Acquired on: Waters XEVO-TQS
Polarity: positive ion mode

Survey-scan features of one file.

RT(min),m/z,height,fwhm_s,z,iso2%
4.28,831.666,3.2e7,51,-,-
4.28,695.076,2.9e7,9,-,-
4.30,736.553,5.6e7,40,-,-
4.30,737.769,5.3e7,29,-,-
4.30,737.833,5.1e7,26,-,-
4.30,738.217,4.2e7,18,-,-
4.30,694.692,3.4e7,27,-,-
4.32,737.257,5.9e7,39,-,-
4.32,737.321,5.4e7,35,-,-
4.32,737.961,5.2e7,26,-,-
4.32,737.705,4.9e7,26,-,-
4.32,737.513,4.8e7,30,-,-
4.32,738.089,4.7e7,24,-,-
4.32,736.488,4.7e7,32,-,-
4.32,738.281,3.8e7,11,-,-
4.34,737.449,5.0e7,33,-,-
4.34,694.756,3.5e7,34,-,-
4.34,694.884,3.2e7,10,-,-
4.36,738.025,5.0e7,25,-,-
4.36,737.641,5.0e7,30,-,-
4.36,737.577,4.9e7,23,-,-
4.36,737.897,4.8e7,30,-,-
4.36,738.153,4.6e7,25,-,-
4.36,738.345,3.5e7,6,-,-
4.36,694.820,3.3e7,16,-,-
4.36,832.178,2.9e7,27,-,-
4.38,737.385,4.8e7,34,-,-
4.53,832.882,2.5e7,8,-,-
4.61,334.692,3.0e7,11,-,-
4.61,536.013,2.7e7,25,-,-
4.72,536.141,2.8e7,13,-,-
4.74,832.242,2.6e7,16,-,-
4.78,612.313,2.8e7,30,-,-
4.80,362.666,2.8e7,7,-,-
4.80,694.820,2.8e7,11,-,-
4.89,536.077,2.8e7,29,-,-
4.89,832.882,2.7e7,17,-,-
4.89,694.884,2.7e7,18,-,-
4.93,408.693,2.9e7,26,-,-
4.97,535.693,2.5e7,11,-,-
5.01,487.685,2.8e7,31,-,-
5.05,832.754,2.7e7,8,-,-
5.08,334.692,2.9e7,35,-,-
5.08,831.666,2.9e7,46,-,-
5.10,535.885,3.2e7,37,-,-
5.10,760.235,2.7e7,9,-,-
5.10,536.141,2.7e7,8,-,-
5.14,832.178,3.1e7,69,-,-
5.16,833.074,2.6e7,13,-,-
5.18,716.198,2.8e7,6,-,-
5.18,694.820,2.7e7,8,-,-
5.18,832.818,2.5e7,9,-,-
5.20,536.013,2.6e7,16,-,-
5.26,831.602,2.8e7,19,-,-
5.26,832.562,2.5e7,8,-,-
5.27,832.882,2.6e7,13,-,-
5.27,240.202,2.5e7,11,-,-
5.29,535.821,2.7e7,50,-,-
5.29,694.884,2.7e7,6,-,-
5.31,408.693,2.7e7,8,-,-
5.39,832.818,2.6e7,14,-,-
5.43,536.141,2.7e7,15,-,-
5.46,716.198,2.7e7,39,-,-
5.60,832.754,2.8e7,9,-,-
5.64,832.242,2.6e7,8,-,-
5.67,736.553,2.7e7,33,-,-
5.71,694.756,3.0e7,99,-,-
5.71,536.077,2.8e7,103,-,-
5.71,694.948,2.5e7,16,-,-
5.75,334.692,2.8e7,18,-,-
5.79,832.946,2.8e7,16,-,-
5.85,536.141,2.6e7,23,-,-
5.86,240.266,2.8e7,35,-,-
5.88,694.820,2.8e7,74,-,-
5.88,240.010,2.6e7,9,-,-
5.90,327.394,2.7e7,8,-,-
5.92,240.074,2.7e7,13,-,-
5.92,612.313,2.6e7,19,-,-
5.94,832.178,2.9e7,16,-,-
6.00,362.666,2.8e7,21,-,-
6.04,831.666,2.8e7,19,-,-
6.04,831.602,2.5e7,10,-,-
6.05,759.403,3.1e7,129,-,-
6.05,832.242,2.7e7,9,-,-
6.05,240.138,2.7e7,10,-,-
6.05,832.818,2.7e7,14,-,-
6.11,832.882,2.6e7,10,-,-
6.15,240.202,2.8e7,22,-,-
6.15,515.850,2.7e7,10,-,-
6.17,334.692,3.0e7,19,-,-
6.17,487.685,3.0e7,85,-,-
6.19,612.313,2.8e7,35,-,-
6.21,716.198,2.7e7,9,-,-
6.23,694.884,2.7e7,11,-,-
6.25,408.693,3.0e7,45,-,-
6.30,240.266,2.6e7,30,-,-
6.36,832.178,2.7e7,16,-,-
6.38,831.602,2.6e7,19,-,-
6.38,240.330,2.6e7,30,-,-
6.44,536.141,2.6e7,25,-,-
6.44,832.754,2.5e7,7,-,-
6.47,515.850,2.7e7,25,-,-
6.55,832.498,2.7e7,8,-,-
6.57,832.690,2.6e7,14,-,-
6.57,832.882,2.5e7,10,-,-
6.59,408.693,2.9e7,11,-,-
6.61,686.371,2.7e7,13,-,-
6.61,362.666,2.7e7,14,-,-
6.63,832.818,2.7e7,24,-,-
6.63,535.821,2.6e7,15,-,-
6.72,536.013,2.8e7,56,-,-
6.72,833.010,2.6e7,10,-,-
6.76,694.756,2.9e7,22,-,-
6.78,694.820,2.8e7,11,-,-
6.80,408.693,3.0e7,18,-,-
6.82,716.198,2.5e7,13,-,-
6.87,686.371,2.8e7,24,-,-
6.93,736.553,2.9e7,67,-,-
6.93,240.266,2.9e7,9,-,-
6.95,585.173,3.0e7,13,-,-
6.95,515.850,3.0e7,26,-,-
6.95,240.330,2.9e7,5,-,-
6.95,536.141,2.7e7,22,-,-
6.95,535.821,2.7e7,46,-,-
6.95,240.202,2.6e7,23,-,-
6.99,535.757,2.7e7,16,-,-
7.01,694.884,2.6e7,13,-,-
7.06,832.626,2.6e7,13,-,-
7.20,737.321,2.8e7,8,-,-
7.20,832.242,2.7e7,9,-,-
7.20,694.948,2.7e7,10,-,-
7.25,831.602,2.6e7,38,-,-
7.27,832.178,3.0e7,48,-,-
7.27,535.949,2.8e7,37,-,-
7.29,536.077,2.9e7,26,-,-
7.29,832.946,2.6e7,16,-,-
7.31,487.685,2.9e7,65,-,-
7.31,362.666,2.8e7,7,-,-
7.35,609.433,3.1e7,61,-,-
7.35,240.138,2.8e7,23,-,-
7.39,694.820,3.1e7,31,-,-
7.41,240.074,2.8e7,18,-,-
7.43,240.266,2.9e7,15,-,-
7.44,694.756,2.8e7,29,-,-
7.50,515.850,2.5e7,13,-,-
7.56,831.666,2.8e7,27,-,-
7.62,535.885,2.9e7,71,-,-
7.62,240.202,2.8e7,10,-,-
7.67,409.461,3.1e7,210,-,-
7.67,694.884,2.9e7,13,-,-
7.67,408.693,2.7e7,6,-,-
7.75,759.339,3.1e7,278,-,-
7.83,694.820,2.9e7,11,-,-
7.83,362.666,2.7e7,17,-,-
7.83,240.202,2.6e7,8,-,-
7.83,831.602,2.6e7,10,-,-
7.84,459.775,2.6e7,18,-,-
7.84,737.321,2.6e7,14,-,-
7.90,334.692,3.5e7,134,-,-
7.90,585.109,2.8e7,16,-,-
7.94,536.013,3.1e7,51,-,-
7.94,535.885,2.7e7,23,-,-
7.96,694.948,2.7e7,27,-,-
8.00,694.756,3.0e7,50,-,-
8.00,535.821,2.8e7,22,-,-
8.00,833.010,2.7e7,9,-,-
8.00,585.365,2.5e7,9,-,-
8.02,536.077,2.7e7,56,-,-
8.05,736.553,2.8e7,86,-,-
8.05,831.602,2.8e7,6,-,-
8.07,487.685,3.0e7,64,-,-
8.07,686.435,2.7e7,9,-,-
8.11,408.693,2.9e7,26,-,-
8.17,536.141,2.7e7,13,-,-
8.17,831.666,2.7e7,14,-,-
8.21,694.820,2.8e7,48,-,-
8.21,535.949,2.7e7,23,-,-
8.26,362.666,2.7e7,16,-,-
8.32,240.138,2.7e7,15,-,-
8.34,515.850,2.6e7,9,-,-
8.38,734.312,3.6e7,320,-,-
8.38,536.013,2.8e7,39,-,-
8.42,832.946,2.5e7,19,-,-
8.43,536.141,2.6e7,11,-,-
8.49,686.435,2.6e7,8,-,-
8.51,362.666,2.8e7,17,-,-
8.51,535.757,2.6e7,11,-,-
8.53,686.371,3.0e7,72,-,-
8.59,832.818,2.9e7,16,-,-
8.59,832.882,2.6e7,5,-,-
8.64,536.077,2.9e7,35,-,-
8.64,240.202,2.6e7,10,-,-
8.66,831.602,2.7e7,15,-,-
8.66,515.850,2.7e7,14,-,-
8.68,240.266,2.6e7,16,-,-
8.72,760.171,3.1e7,289,-,-
8.72,535.821,2.7e7,35,-,-
8.76,832.946,2.7e7,10,-,-
8.80,240.330,2.7e7,8,-,-
8.82,832.690,2.5e7,8,-,-
